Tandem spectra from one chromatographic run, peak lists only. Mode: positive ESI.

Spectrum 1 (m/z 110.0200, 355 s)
67.0545 6
72.9373 3
77.9988 15
81.0700 2
86.0063 2
87.0040 100
88.0041 5
90.9476 3
96.0092 8
97.0094 2

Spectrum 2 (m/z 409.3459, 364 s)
81.0703 42
95.0855 49
107.0857 43
109.1010 54
119.0860 34
121.1008 48
123.1170 30
133.1015 35
147.1169 34
149.1329 41
175.1488 31
189.1645 29
201.1641 46
409.3513 100

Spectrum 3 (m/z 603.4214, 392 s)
76.9935 6
81.0704 7
145.1489 7
199.7625 6
272.3066 7
315.1911 32
333.2010 100
524.3046 8
603.4248 46

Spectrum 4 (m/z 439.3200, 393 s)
81.0700 32
95.0854 64
109.1013 45
119.0854 73
133.1010 52
145.1012 47
147.1167 41
159.1168 35
173.1326 33
175.1481 48
187.1479 100
189.1634 77
201.1633 54
439.3152 66

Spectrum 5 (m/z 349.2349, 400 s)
71.0861 9
130.0501 11
140.8367 6
287.9440 6
349.2358 100

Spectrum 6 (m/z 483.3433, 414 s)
69.0700 5
98.9842 10
155.0103 29
314.1451 4
483.3440 100

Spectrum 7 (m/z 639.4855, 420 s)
62.0340 4
163.0226 6
321.2086 55
339.2197 100
340.2243 11
355.2443 12
357.2304 62
417.7975 6
639.4835 28

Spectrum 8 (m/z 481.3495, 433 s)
60.0057 1
77.8720 1
115.0365 31
293.3632 1
310.8498 1
389.3037 2
481.3504 100

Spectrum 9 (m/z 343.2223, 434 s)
81.0702 5
93.0703 7
109.1012 11
115.8697 5
176.7980 5
189.1643 6
260.8427 5
340.1097 5
343.2223 100

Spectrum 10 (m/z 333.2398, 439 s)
57.0699 6
95.0857 11
161.0957 6
191.1424 8
236.7953 7
255.2110 12
273.2188 9
282.1232 8
333.2400 100

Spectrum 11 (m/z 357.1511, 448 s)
68.1020 4
72.9376 7
91.9143 5
95.0863 4
100.0756 54
103.9036 4
125.1094 4
197.1210 4
317.1778 100
335.1920 21
357.1519 10

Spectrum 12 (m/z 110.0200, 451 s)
67.0545 6
72.9373 3
77.9988 14
86.0064 3
87.0040 100
88.0041 6
90.9475 2
96.0092 7
97.0095 2

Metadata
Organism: Mus musculus
Acquired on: Q Exactive
Study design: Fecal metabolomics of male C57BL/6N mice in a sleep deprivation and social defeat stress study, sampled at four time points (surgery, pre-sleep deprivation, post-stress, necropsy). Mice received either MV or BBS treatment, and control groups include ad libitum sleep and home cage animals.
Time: necropsy
Treatment: MV
Latitude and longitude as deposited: 42.06 N, 87.67 W
Material: stool
Extract: methanol-water (1:1)
Sleep: sleep deprivation
Method: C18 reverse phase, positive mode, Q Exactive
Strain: C57BL/6N
Study: ONR Primary - Stool
MassIVE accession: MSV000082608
